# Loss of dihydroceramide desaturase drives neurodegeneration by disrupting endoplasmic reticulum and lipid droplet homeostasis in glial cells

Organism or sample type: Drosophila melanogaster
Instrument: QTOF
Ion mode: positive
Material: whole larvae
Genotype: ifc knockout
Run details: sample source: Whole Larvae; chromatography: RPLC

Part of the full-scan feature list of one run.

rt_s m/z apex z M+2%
1038 895.564 2.1e3 - -
1038 854.574 1.9e3 1 44
1038 873.562 1.4e3 1 -
1038 944.557 7.9e3 1 -
1038 830.636 1.3e3 1 -
1039 928.534 2.5e3 1 -
1039 1012.544 1.8e3 - -
1039 922.558 1.3e3 1 -
1039 865.574 1.3e3 - -
1039 961.540 1.2e3 1 -
1039 513.451 3.6e3 1 -
1039 984.545 2.0e3 1 -
1039 871.556 1.9e3 - -
1040 906.550 2.2e3 - -
1040 907.555 2.1e3 - -
1040 1006.526 1.9e3 - -
1040 946.562 1.6e3 - -
1040 596.489 3.6e3 - -
1040 846.659 3.1e3 - -
1041 614.571 4.0e3 1 -
1041 600.554 1.4e3 - -
1041 692.521 1.5e3 - -
1042 803.564 5.3e3 1 -
1042 603.420 3.8e3 1 -
1042 799.605 1.8e3 - -
1042 597.491 1.7e3 - -
1042 586.537 1.3e3 - -
1042 601.444 2.6e3 1 -
1043 123.089 1.9e3 - -
1043 790.560 6.5e3 1 -
1043 617.417 1.3e3 1 -
1044 570.472 7.6e3 - -
1044 80.947 1.5e3 - -
1044 812.544 2.7e3 1 -
1044 226.952 1.5e3 - -
1045 239.225 4.9e3 1 36
1045 591.403 3.2e3 1 -
1045 549.413 2.1e3 - -
1045 654.566 1.8e3 - -
1045 792.568 1.4e3 - -
1045 125.986 1.2e3 - -
1045 369.258 1.2e3 - -
1045 575.428 5.9e3 1 -
1045 225.209 2.3e3 - -
1046 317.241 3.3e3 - -
1046 571.475 2.7e3 - -
1046 1073.892 2.4e3 1 29
1046 983.874 1.5e3 1 37
1047 303.226 1.3e3 - -
1047 629.436 2.5e3 1 -
1047 790.609 1.9e3 - -
1047 816.578 1.7e3 - -
1048 765.578 1.4e3 - -
1048 800.616 5.6e3 1 20
1048 738.585 2.1e3 1 -
1048 834.599 2.0e3 1 -
1048 613.559 1.3e3 - -
1048 608.467 1.3e3 1 -
1049 830.489 3.3e3 1 -
1049 898.477 1.7e3 1 -
1049 860.472 1.3e3 - -
1049 539.467 6.9e3 1 -
1049 626.574 2.9e3 1 -
1049 598.539 1.6e3 1 -
1050 612.556 2.9e3 - -
1050 403.233 2.8e3 - -
1050 1118.760 1.2e3 - -
1050 808.496 1.3e3 1 -
1050 1492.533 1.3e3 - -
1051 813.619 5.2e3 1 -
1051 791.626 2.4e3 1 -
1051 339.289 1.7e3 - -
1051 1458.553 3.4e3 1 16
1051 526.520 3.0e3 1 -
1051 787.518 1.5e3 - -
1052 796.582 5.8e3 - -
1052 1480.032 5.2e3 1 53
1052 1480.534 2.5e3 2 -
1052 763.588 2.4e3 - -
1052 802.490 2.3e3 - -
1052 1469.040 2.2e3 2 -
1052 597.495 1.5e3 - -
1052 779.480 1.3e3 1 -
1052 763.506 7.9e3 1 -
1052 420.321 1.6e3 - -
1053 696.650 3.7e3 1 17
1053 1502.015 2.3e3 1 54
1053 548.502 1.7e3 1 -
1053 1121.269 1.5e3 2 -
1053 737.513 1.3e3 2 -
1053 778.476 2.3e3 - -
1053 916.482 1.2e3 - -
1054 596.489 3.1e3 - -
1054 824.472 1.9e3 1 -
1054 847.478 1.4e3 1 -
1055 280.264 1.4e3 - -
1055 1484.062 2.4e3 1 47
1055 1125.924 1.6e3 1 -
1055 1506.046 1.6e3 1 75
1056 1462.083 2.4e3 1 53
1056 129.102 1.4e3 - -
1057 558.475 4.2e3 1 -
1057 756.552 1.7e3 - -
1057 624.555 1.7e3 - -
1057 638.573 3.3e3 1 -
1057 817.640 1.9e3 - -
1057 313.272 1.8e3 - -
1057 283.227 1.4e3 - -
1058 609.520 3.4e3 1 -
1058 1151.939 3.3e3 1 35
1058 516.426 2.7e3 1 -
1058 794.650 2.1e3 1 -
1058 579.516 2.1e3 - -
1058 803.611 1.5e3 - -
1058 565.483 5.2e3 1 -
1058 652.587 3.1e3 1 -
1058 1109.702 2.9e3 1 24
1058 606.445 2.1e3 - -
1058 806.572 1.5e3 1 -
1058 655.452 1.3e3 - -
1059 1510.080 7.6e3 1 45
1059 1532.062 3.6e3 1 56
1059 1510.583 2.4e3 1 -
1059 625.585 1.8e3 - -
1059 651.567 1.4e3 - -
1059 1160.288 1.3e3 - -
1059 1171.785 1.2e3 - -
1059 802.611 2.5e3 - -
1059 804.492 2.3e3 - -
1059 590.474 2.2e3 - -
1059 1532.565 1.9e3 2 -
1059 638.605 1.9e3 - -
1059 828.506 1.9e3 1 -
1059 668.616 1.8e3 - -
1059 850.488 1.6e3 - -
1059 1521.069 1.6e3 2 -
1059 149.023 1.5e3 - -
1059 581.561 1.3e3 - -
1060 812.536 1.6e3 - -
1060 290.269 1.3e3 - -
1060 276.196 1.2e3 - -
1060 1160.792 1.8e3 2 -
1060 886.487 1.3e3 - -
1060 1533.568 1.2e3 2 -
1061 939.822 6.9e3 1 23
1061 856.505 3.7e3 1 -
1061 1544.057 1.3e3 1 -
1061 805.495 1.3e3 - -
1061 765.556 3.0e3 - -
1061 397.381 2.1e3 - -
1061 816.576 2.0e3 1 -
1061 1554.045 2.0e3 1 61
1061 1040.941 1.3e3 1 -
1062 768.594 7.5e3 1 15
1062 983.860 2.2e3 1 -
1062 873.494 1.9e3 1 -
1062 285.243 1.8e3 - -
1062 997.875 1.7e3 1 -
1062 977.777 1.3e3 1 -
1063 337.274 1.9e3 - -
1063 490.338 1.7e3 - -
1063 924.492 1.7e3 1 -
1063 846.477 1.4e3 - -
1063 623.532 1.3e3 - -
1063 961.804 5.3e3 1 -
1063 123.087 1.8e3 - -
1063 482.405 1.5e3 - -
1064 302.306 1.3e3 - -
1064 549.447 2.5e3 1 -
1065 230.248 1.5e3 - -
1066 999.288 2.2e3 1 47
1066 764.638 1.6e3 - -
1066 506.420 1.6e3 - -
1067 577.428 4.6e3 - -
1067 998.288 2.0e3 - -
1067 800.616 6.2e3 1 -
1068 728.559 4.1e3 - -
1068 549.415 1.6e3 - -
1068 82.913 1.2e3 - -
1069 1135.717 2.2e3 1 31
1070 572.488 2.5e3 - -
1070 729.562 2.0e3 - -
1070 770.571 1.2e3 - -
1070 692.615 2.1e3 1 -
1071 573.489 2.4e3 1 -
1072 216.923 1.3e3 - -
1074 85.076 1.3e3 - -
1076 713.557 2.7e3 1 -
1076 735.539 1.4e3 - -
1077 691.574 7.4e3 1 -
1078 114.091 1.7e3 - -
1079 1161.733 1.3e3 1 -
1080 568.566 3.7e3 - -
1081 146.165 1.6e3 - -
1081 549.415 1.4e3 - -
1082 569.569 1.5e3 - -
1083 575.466 2.9e3 1 -
1083 591.439 1.7e3 1 -
1084 732.553 6.7e3 1 14
1084 369.257 2.4e3 - -
